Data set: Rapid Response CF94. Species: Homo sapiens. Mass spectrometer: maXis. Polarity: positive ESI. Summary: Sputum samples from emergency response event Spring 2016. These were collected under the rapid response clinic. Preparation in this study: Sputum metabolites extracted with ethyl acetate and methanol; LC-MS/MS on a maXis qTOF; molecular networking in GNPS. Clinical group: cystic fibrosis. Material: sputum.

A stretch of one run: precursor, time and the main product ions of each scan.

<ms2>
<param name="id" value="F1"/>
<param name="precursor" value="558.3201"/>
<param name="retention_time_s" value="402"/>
<peak_mz>556.3420 436.2024 419.3051 418.3022 417.3500 417.2968 378.7087 372.2724 371.7702 362.7650 353.2050 350.3380 346.2907 301.1360 297.7807 282.1010 281.1637 280.1347 279.2322 278.2160 277.2079 226.0520 219.1276 213.1778 184.0680 177.1072 176.9864 171.1151 171.0658 165.1999 146.0561 131.0890 121.0634 117.0406 95.0903 93.0747</peak_mz>
<y>1065 1117 962 1770 1134 10000 945 1117 945 945 997 1014 1185 3694 1375 1065 1100 1151 1117 1065 2732 1237 1117 1203 1100 1220 945 1048 1460 928 1065 1976 1134 1168 1031 1340</y>
</ms2>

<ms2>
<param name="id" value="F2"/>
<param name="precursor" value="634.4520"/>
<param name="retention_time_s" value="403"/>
<peak_mz>617.4260 581.2455 477.2257 459.2241 434.4774 371.2762 359.2095 335.2543 309.1850 301.1311 291.2290 271.1470 265.1798 248.2384 247.2018 231.1975 221.1328 209.1110 201.1094 184.0715 177.1111 174.1684 167.1062 165.0895 159.8509 157.0909 147.0766 140.0677 133.0851 131.0682 126.0566 124.9965 123.0795 122.0738 121.1029 119.0512</peak_mz>
<y>1650 3577 1827 1316 1532 1552 1709 2554 1650 1434 10000 1611 1650 1316 5342 1277 2043 1748 1277 3772 8115 1395 1592 5166 1257 1689 2671 1257 8784 3223 1473 1257 1473 1512 1277 1650</y>
</ms2>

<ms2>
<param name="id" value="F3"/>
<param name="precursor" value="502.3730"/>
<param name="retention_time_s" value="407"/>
<peak_mz>462.2645 461.3347 461.2655 443.2518 442.2365 373.2626 372.7213 371.2491 360.2159 342.3102 341.3028 334.2570 315.1747 291.2330 282.1878 265.2935 264.2683 247.2038 222.0296 219.1791 209.1193 200.1801 197.0929 195.0016 184.0734 177.1169 165.0889 164.0079 149.0922 135.0787 133.1049 133.0854 121.0663 120.9666 115.0770 113.0709</peak_mz>
<y>2507 1085 10000 2000 1254 1017 1017 1102 1220 1136 5049 1390 1187 4592 1051 1034 1169 4390 1017 1000 2812 1187 966 1831 1763 1237 3374 1169 2085 1390 1085 2898 3340 1694 1152 1034</y>
</ms2>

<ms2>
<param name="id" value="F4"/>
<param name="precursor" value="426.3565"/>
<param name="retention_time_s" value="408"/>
<peak_mz>426.3557 397.2463 357.2247 325.3258 324.3234 311.2207 298.9378 297.2039 283.2573 283.1806 266.2612 266.0764 265.2495 248.8117 213.1081 185.0760 179.1774 163.1485 157.0516 156.1406 151.1529 151.0953 149.1313 144.1019 143.0925 139.1095 136.1156 125.1320 125.0978 123.1162 122.0825 121.1013 111.0797 109.1017 97.1040 95.0867</peak_mz>
<y>5259 681 703 2812 10000 1021 681 1021 884 669 839 850 1848 760 964 669 714 1088 873 1100 748 714 1599 5205 669 793 782 669 1599 1236 669 1315 1553 760 816 1236</y>
</ms2>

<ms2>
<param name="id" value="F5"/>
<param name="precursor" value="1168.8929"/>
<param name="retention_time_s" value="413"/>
<peak_mz>1108.2601 916.4415 879.6842 796.4556 727.5774 725.5460 724.7545 705.5789 704.5806 703.6887 703.5761 702.6169 702.5729 701.5723 697.5226 678.5682 677.5543 675.5455 615.4465 582.2941 546.3687 546.3362 535.3205 533.2529 531.3497 526.3671 525.3552 496.3397 366.1426 311.1158 283.1137 187.0772 185.0681 184.0726 179.0685 51.9249</peak_mz>
<y>776 793 742 776 966 1310 1345 690 1396 793 10000 811 1190 673 673 724 983 1569 776 690 948 707 776 966 776 690 690 811 690 707 793 690 724 3740 655 690</y>
</ms2>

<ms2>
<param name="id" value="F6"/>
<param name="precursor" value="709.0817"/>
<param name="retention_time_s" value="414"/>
<peak_mz>707.4952 706.5790 705.5783 704.5887 698.5256 697.5290 690.3991 669.4084 669.0691 646.9609 565.5608 564.4221 526.3807 512.2032 481.3753 475.2587 468.3649 401.2661 392.2862 388.2545 379.2082 370.1972 265.1630 263.1439 217.0729 186.0762 185.0750 184.0718 150.0564 136.0717 135.0650 124.9988 115.9637 104.1098 102.0563 75.0664</peak_mz>
<y>482 1212 2247 382 470 797 288 299 327 332 360 299 316 399 354 299 559 282 327 343 293 338 304 277 293 3145 5225 10000 288 332 327 282 299 321 277 387</y>
</ms2>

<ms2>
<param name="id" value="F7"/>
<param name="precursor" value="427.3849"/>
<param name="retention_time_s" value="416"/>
<peak_mz>425.2030 385.2202 343.1984 339.2192 326.3342 325.3809 325.3284 324.3625 324.3234 324.2774 322.2154 315.1893 311.2891 297.2754 275.1109 273.1559 257.0118 243.0981 241.1001 180.9594 180.1421 179.2309 174.1481 171.0894 156.1374 154.0812 153.0614 152.1431 148.0738 144.1003 137.8419 137.1307 137.0566 123.1149 114.0942 109.0723</peak_mz>
<y>604 627 755 790 709 743 3484 1173 10000 836 604 616 627 2068 662 651 604 627 894 662 592 743 1824 616 1312 616 616 604 592 871 627 755 627 627 627 790</y>
</ms2>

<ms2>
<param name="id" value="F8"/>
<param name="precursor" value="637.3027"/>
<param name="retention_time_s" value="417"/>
<peak_mz>637.3054 634.2278 625.5573 582.2435 581.2430 546.3528 525.2686 525.1791 525.1729 512.2347 487.2240 406.8761 393.1213 393.0779 392.3177 386.1983 380.2618 364.1295 357.2551 355.0194 348.2542 347.2126 339.1704 316.7013 311.1404 299.1993 295.1051 242.0732 231.1553 210.1185 200.0959 184.0706 135.1158 129.1009 124.0783 104.1092</peak_mz>
<y>2852 1279 1321 4653 10000 1656 1069 1949 1698 1174 1237 1132 1237 1383 1090 1510 1552 1405 1467 1132 1195 1174 1342 1195 1048 1132 1321 1216 1195 1174 1048 7358 1447 1195 1153 1426</y>
</ms2>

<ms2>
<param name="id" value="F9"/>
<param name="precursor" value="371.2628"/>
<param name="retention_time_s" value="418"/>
<peak_mz>369.4301 369.3803 369.2740 367.1205 362.2541 355.2578 340.2253 335.2936 325.3661 325.3253 324.3217 324.2743 317.8660 301.1587 299.2541 283.2407 274.2606 269.1004 264.2606 261.1580 246.1351 246.0353 228.0438 224.9268 216.9264 198.9620 182.1215 180.9555 162.9487 161.1426 141.0763 139.0697 135.1157 135.0418 109.0991 93.0671</peak_mz>
<y>533 4946 572 533 533 708 592 524 660 3938 10000 562 640 582 698 533 562 524 766 602 543 737 582 543 650 912 582 562 1290 602 533 553 679 621 533 592</y>
</ms2>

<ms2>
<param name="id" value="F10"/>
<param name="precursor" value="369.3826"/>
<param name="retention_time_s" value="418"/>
<peak_mz>326.3960 326.2846 325.3256 324.3665 324.3246 323.8727 312.2702 312.2175 310.1172 304.1742 295.2172 270.9753 258.0354 234.9939 225.0460 217.1870 202.1027 198.9674 184.0823 182.9863 180.9535 179.1801 175.1455 163.0126 162.9427 161.1325 154.1032 137.1333 123.1169 123.0772 113.0984 109.1012 107.0827 106.0871 105.0741 94.0745</peak_mz>
<y>606 649 3511 766 10000 532 638 627 490 564 521 564 596 500 617 500 627 756 627 596 1255 692 564 627 692 702 585 553 553 543 564 564 1288 574 543 670</y>
</ms2>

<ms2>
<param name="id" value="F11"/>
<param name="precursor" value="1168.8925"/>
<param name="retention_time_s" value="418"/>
<peak_mz>1166.3187 982.7428 809.6584 741.5244 725.5484 723.5131 705.5778 704.5786 703.6790 703.5726 702.5729 702.4794 701.5633 700.6893 698.5579 697.5253 685.5760 676.5471 664.3314 662.5855 616.1811 614.7756 547.3461 525.3710 524.3621 492.3441 466.2491 389.2094 318.1283 255.1253 248.9498 231.1128 215.1355 185.0733 184.0715 104.1094</peak_mz>
<y>963 1605 963 1628 1101 1376 2798 7773 1812 9150 1055 1101 3074 941 1605 1032 1032 1376 941 1216 1422 1147 1169 941 1284 963 963 963 1055 1307 986 1560 1101 1331 10000 1376</y>
</ms2>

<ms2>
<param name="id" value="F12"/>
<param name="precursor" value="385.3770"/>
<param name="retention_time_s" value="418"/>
<peak_mz>332.2577 326.3292 325.3262 324.3233 318.1035 307.6996 303.1800 302.2117 267.2060 261.0841 256.0055 251.0870 246.0415 245.0915 240.0054 224.0452 216.1483 213.0066 208.0661 192.0358 191.1746 180.9566 174.9719 170.9047 165.0594 154.1279 149.1325 137.1320 137.0984 135.1203 135.0302 123.0816 121.0197 111.1201 109.1034 104.1045</peak_mz>
<y>549 1058 1277 10000 609 848 908 559 519 469 709 479 729 449 539 539 589 469 499 469 529 579 589 559 579 638 529 768 549 679 589 549 499 549 629 559</y>
</ms2>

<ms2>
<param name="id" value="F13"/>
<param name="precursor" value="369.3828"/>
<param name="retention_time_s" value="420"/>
<peak_mz>345.2117 328.2266 326.3235 326.1305 325.3282 324.3228 323.9695 321.2703 309.1590 270.0045 265.0303 264.2685 250.9643 249.8979 236.7738 227.1263 199.0401 196.0007 180.9569 162.1434 155.2033 155.1067 153.0589 149.9980 148.1167 147.1150 146.0273 135.1158 129.0986 127.0583 124.9988 121.1029 109.0992 107.0865 104.1066 76.8923</peak_mz>
<y>997 1139 1032 925 4092 10000 997 978 836 1263 1068 908 836 854 1121 961 890 1353 1103 872 1050 872 1139 1139 1192 978 1228 1139 1032 872 978 943 2668 961 1068 872</y>
</ms2>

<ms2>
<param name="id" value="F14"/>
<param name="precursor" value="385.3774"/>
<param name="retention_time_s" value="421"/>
<peak_mz>368.2568 341.1759 339.1462 327.3846 326.3333 325.3276 324.3236 318.7068 268.2698 267.0196 264.2719 254.2785 249.2480 249.1664 244.0566 242.0640 236.2298 224.0663 213.0503 197.1350 189.0699 187.0745 185.0952 184.2038 163.9583 162.9443 145.0993 135.1135 134.0965 123.1233 123.0774 119.0686 110.0756 109.1076 109.0598 45.0595</peak_mz>
<y>824 796 866 698 1215 4456 10000 670 796 754 1481 852 726 740 880 936 838 656 670 894 880 810 656 768 768 908 726 866 754 1061 992 712 810 894 810 1383</y>
</ms2>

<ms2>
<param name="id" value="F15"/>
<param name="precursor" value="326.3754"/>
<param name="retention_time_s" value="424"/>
<peak_mz>326.3760 324.2381 293.0936 268.2992 250.2345 246.2383 245.1012 203.1754 202.1651 192.9544 189.1684 187.2204 186.2183 184.2029 184.0702 170.1858 165.1209 165.0954 157.1160 152.8943 147.0597 139.1402 134.8503 132.0856 125.0944 124.9922 121.1006 119.0890 110.1043 107.0948 103.0588 102.0885 98.0938 97.0630 95.0972 91.0591</peak_mz>
<y>10000 428 381 436 600 569 397 460 405 444 389 1191 4121 654 1059 506 343 428 389 483 460 405 413 374 522 491 374 374 608 335 483 491 452 366 358 397</y>
</ms2>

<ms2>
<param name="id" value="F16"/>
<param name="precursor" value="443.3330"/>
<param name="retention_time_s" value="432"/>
<peak_mz>443.3325 430.3028 429.2355 423.3012 403.1518 398.1942 369.2071 361.1392 359.2605 342.2805 337.2075 331.1284 330.0370 325.2767 324.2694 322.2547 313.2793 310.2434 297.2736 261.1334 256.1552 252.1466 237.2176 197.1852 184.0747 174.1474 173.1285 167.1089 162.9975 149.1059 144.0048 142.0745 140.1431 135.1181 129.1325 121.1051</peak_mz>
<y>10000 454 475 434 420 489 461 565 358 468 372 386 365 406 592 441 386 392 1068 351 551 351 613 434 709 682 379 372 399 434 392 441 379 379 365 399</y>
</ms2>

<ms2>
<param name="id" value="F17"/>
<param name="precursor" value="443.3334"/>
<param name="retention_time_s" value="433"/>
<peak_mz>443.3333 362.2585 357.2291 342.2895 331.1287 324.2770 323.2520 318.9305 313.2761 297.2758 296.3560 294.1393 286.3103 285.1646 282.3219 262.2485 245.1790 241.1218 238.0880 231.0769 224.9182 207.1414 184.0716 175.1457 174.1397 169.1166 167.9941 153.0565 145.0970 133.0835 131.0050 123.0443 117.0773 111.0889 107.0866 104.1107</peak_mz>
<y>10000 293 315 299 320 266 304 374 277 261 369 255 478 261 282 266 244 250 244 271 315 348 337 309 293 304 320 326 304 391 271 337 402 380 299 282</y>
</ms2>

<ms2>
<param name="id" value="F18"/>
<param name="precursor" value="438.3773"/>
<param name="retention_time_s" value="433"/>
<peak_mz>341.3023 340.2368 339.1268 337.1879 334.2213 332.0662 280.0779 268.1267 267.3039 258.0358 244.0505 243.0857 239.1466 237.1045 210.1792 196.1289 195.1207 192.9462 184.0679 182.0601 177.1100 177.0872 166.0623 161.0949 151.0954 143.0785 143.0619 140.0690 133.0857 125.0945 123.0796 121.1008 119.0860 110.0710 98.9896 89.0654</peak_mz>
<y>847 1313 1247 1002 1337 1113 1025 1136 891 1025 1626 1381 1381 1136 869 936 2361 824 1313 891 1270 1337 958 1381 1581 1158 958 1381 10000 1515 891 1225 891 1759 1915 1025</y>
</ms2>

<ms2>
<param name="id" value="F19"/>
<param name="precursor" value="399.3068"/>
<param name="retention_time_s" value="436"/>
<peak_mz>399.3048 362.2582 355.2741 347.2830 306.1292 303.2875 303.2113 296.2838 295.1558 283.2910 264.2711 262.1420 261.1357 252.2254 238.8859 237.9896 217.1051 214.9432 209.0864 205.0666 192.1131 191.9946 191.0730 184.0721 183.1262 179.0684 153.0559 153.0023 149.0622 138.1337 135.1134 131.0891 123.1170 123.0420 104.1066 102.0563</peak_mz>
<y>10000 1296 1123 1166 1123 1404 1144 1123 1361 1274 1102 1426 1382 1037 1123 2203 1037 1144 1317 1102 1080 1015 1058 2397 1512 1382 1080 1037 1252 1296 1102 1361 1317 1469 1231 1426</y>
</ms2>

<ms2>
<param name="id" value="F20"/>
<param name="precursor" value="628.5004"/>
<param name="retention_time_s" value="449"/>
<peak_mz>603.9175 516.4904 485.0764 415.2537 391.2790 381.4216 380.2750 378.6626 371.2801 350.2118 349.2065 343.2497 341.1642 335.2356 334.2246 329.1528 283.1669 268.8072 266.9917 221.1354 219.1189 215.1210 208.1494 203.1752 184.0743 177.1097 147.1922 146.9945 140.0583 138.0513 134.0886 133.0854 131.0736 122.0958 105.9766 67.9230</peak_mz>
<y>892 877 1000 3215 954 984 1000 1093 923 1061 1123 954 969 923 939 1016 1538 862 1077 1754 984 1031 939 1138 877 4338 923 1154 1093 1154 846 10000 862 877 877 877</y>
</ms2>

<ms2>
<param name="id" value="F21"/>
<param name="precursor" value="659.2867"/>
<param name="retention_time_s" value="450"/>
<peak_mz>659.2897 640.3117 599.3633 583.2366 563.6147 552.2945 529.3217 494.3355 492.3884 471.2241 436.3188 400.1956 377.1700 374.3028 370.2580 331.2204 329.2140 323.1753 321.2560 316.2380 313.2722 313.1736 304.2657 303.2320 299.2061 282.2815 274.0895 247.2560 209.1140 201.1037 197.0428 184.0685 173.1389 170.0586 136.0740 131.0754</peak_mz>
<y>10000 1015 1591 829 1151 1066 846 1083 1133 829 981 1083 999 1946 931 999 897 1083 1049 1083 1049 1185 981 1133 1032 914 999 964 914 846 829 1726 1252 931 1049 1506</y>
</ms2>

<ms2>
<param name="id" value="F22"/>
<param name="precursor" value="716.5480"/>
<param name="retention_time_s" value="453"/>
<peak_mz>716.5431 692.0398 666.4806 660.2787 659.2842 577.5232 576.5114 576.4566 575.4965 573.4772 547.2422 516.2507 427.4334 382.7308 363.2953 305.2672 286.2797 285.2766 280.2612 271.1128 266.1608 265.1650 221.1358 200.1380 197.2241 187.1451 184.0708 179.1162 177.1131 149.1325 141.1589 133.0859 131.0708 123.1169 117.0922 89.0559</peak_mz>
<y>992 622 698 959 1941 807 818 829 1614 1309 611 643 665 643 622 632 698 970 643 676 600 872 927 665 731 654 10000 622 2040 1178 632 4385 764 654 1450 753</y>
</ms2>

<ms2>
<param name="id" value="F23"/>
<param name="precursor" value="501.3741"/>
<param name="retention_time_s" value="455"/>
<peak_mz>501.3745 499.3822 498.6096 418.2004 397.3100 389.2684 367.1969 363.2614 361.2525 341.1390 328.6913 322.3436 315.1785 309.1380 289.1017 274.0599 265.2711 264.2630 262.2503 251.1218 235.1189 231.1341 206.0526 204.1170 196.1287 195.1250 184.0685 178.1201 176.1044 175.1298 139.1143 136.0531 123.1170 118.9840 109.1033 107.0556</peak_mz>
<y>10000 396 420 486 396 428 412 387 544 428 461 535 412 511 470 552 544 1442 601 601 560 396 626 404 428 609 725 544 445 453 387 535 478 445 445 643</y>
</ms2>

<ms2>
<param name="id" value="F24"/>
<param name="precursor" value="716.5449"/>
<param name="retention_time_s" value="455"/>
<peak_mz>714.5165 686.5656 667.4824 666.4814 664.4660 660.2819 659.2814 602.2675 577.5264 576.5284 575.5004 573.4816 537.4658 469.3061 460.3664 449.3654 385.2355 370.1854 357.3528 327.1903 323.2507 313.2793 306.2793 305.2256 282.2682 249.1475 185.0707 184.0721 177.1084 175.1429 159.0978 134.0850 133.0838 131.0640 117.0910 66.0201</peak_mz>
<y>476 512 476 814 640 1327 1290 613 741 567 1803 878 512 476 485 485 1006 512 467 494 467 494 1638 613 476 704 878 10000 878 567 567 476 787 567 979 586</y>
</ms2>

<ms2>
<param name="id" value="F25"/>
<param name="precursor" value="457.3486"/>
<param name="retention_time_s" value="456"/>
<peak_mz>457.3492 440.4138 412.3680 391.2314 367.2347 357.7509 352.3553 341.2305 339.2396 325.3066 312.9449 305.2497 294.1183 283.2907 271.2403 235.2407 215.1004 214.0929 213.0733 195.0916 189.1599 175.1503 174.1472 157.1431 156.1393 149.1252 147.1197 136.0762 135.1180 131.0981 129.1064 121.1028 120.0834 118.0296 116.1220 114.8404</peak_mz>
<y>10000 382 410 355 328 321 614 362 396 1017 553 362 355 341 471 321 382 403 341 430 416 457 1781 491 723 382 491 403 457 369 450 410 437 328 355 457</y>
</ms2>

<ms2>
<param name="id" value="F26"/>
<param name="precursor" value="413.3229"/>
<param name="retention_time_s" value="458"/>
<peak_mz>413.3195 411.2898 371.7776 355.2287 349.2634 338.2078 321.1951 313.2296 312.2067 294.1625 292.2904 290.2821 285.1706 266.1508 264.2636 260.9972 254.2908 240.2269 218.1487 217.1030 207.0665 203.1409 184.0699 182.0865 173.1309 153.0464 141.0927 137.1332 136.9331 135.1156 134.1055 130.0578 114.0940 107.0472 102.0562 95.0873</peak_mz>
<y>10000 785 1198 895 703 757 826 964 895 785 744 1377 826 688 757 923 771 785 799 1295 703 688 1488 744 703 757 675 1157 909 812 950 826 717 744 688 1130</y>
</ms2>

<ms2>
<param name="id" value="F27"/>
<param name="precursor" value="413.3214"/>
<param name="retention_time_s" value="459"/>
<peak_mz>413.3214 410.4202 381.7634 343.1798 342.2451 340.2586 336.3758 329.2079 312.9347 294.1835 271.1752 266.2388 264.2640 240.1380 240.1010 216.9734 209.0912 207.1756 205.1976 198.9672 193.1891 191.0841 187.1479 184.0750 178.1388 171.0634 162.0144 153.0535 151.1102 149.1326 139.0909 130.1214 125.0010 112.0398 97.9678 95.0894</peak_mz>
<y>10000 604 521 533 710 544 746 746 687 521 663 639 580 698 521 674 592 698 544 615 521 639 769 1207 900 556 651 687 533 1361 544 887 687 544 521 840</y>
</ms2>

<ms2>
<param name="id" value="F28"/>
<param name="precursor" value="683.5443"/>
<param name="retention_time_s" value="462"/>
<peak_mz>663.8241 637.3076 625.3747 542.4971 525.1861 476.2555 472.3377 379.2748 371.3104 363.2838 361.2786 356.3011 356.0610 355.2652 355.2176 354.2676 353.2639 352.9509 352.2532 351.2486 351.1632 350.7585 350.2985 343.1895 329.1525 326.2130 309.2496 305.2449 273.0307 265.0657 219.2482 210.0866 184.0725 145.0249 133.0894 114.0516</peak_mz>
<y>221 296 242 242 234 229 255 234 238 221 229 275 234 430 242 2542 10000 271 434 2195 221 246 484 255 309 234 221 342 234 250 280 325 1097 263 250 280</y>
</ms2>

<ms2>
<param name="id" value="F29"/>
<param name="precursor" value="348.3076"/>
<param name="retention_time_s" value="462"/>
<peak_mz>280.2611 277.1682 264.2619 263.2533 262.2489 248.1506 247.2464 243.1318 230.1403 221.9288 207.1267 206.1894 199.1450 193.0922 191.1388 190.0936 185.0748 184.0719 183.9150 173.1336 167.1524 165.1615 163.1446 151.1417 149.1355 148.0862 137.8161 137.1332 124.9987 117.0728 113.1343 110.0976 109.1015 96.0901 95.0874 86.9119</peak_mz>
<y>978 812 1360 1642 3516 912 1177 862 779 1410 895 1011 879 796 862 829 1094 10000 1094 829 713 1426 945 1128 1111 879 1078 1078 2537 763 929 895 962 912 1343 829</y>
</ms2>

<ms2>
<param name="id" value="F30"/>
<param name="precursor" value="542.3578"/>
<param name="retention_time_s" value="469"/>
<peak_mz>542.3564 503.3385 502.3356 501.3253 500.3906 500.3244 499.3141 481.2988 473.2194 419.3322 374.4193 374.3801 371.2567 370.3495 321.2130 284.2852 267.2318 264.2701 262.2544 250.2466 248.7207 246.0695 245.0665 203.1765 194.9995 190.1617 183.2067 176.9909 176.7881 175.1138 161.0567 145.9984 129.0126 121.0875 111.0761 98.9815</peak_mz>
<y>980 1082 2898 1775 1000 2041 10000 1122 1367 1183 1041 2163 1306 1224 1102 1245 1021 959 1041 1285 1285 1327 1183 1183 2142 980 1183 4653 1122 1285 1285 1183 980 1102 1266 1552</y>
</ms2>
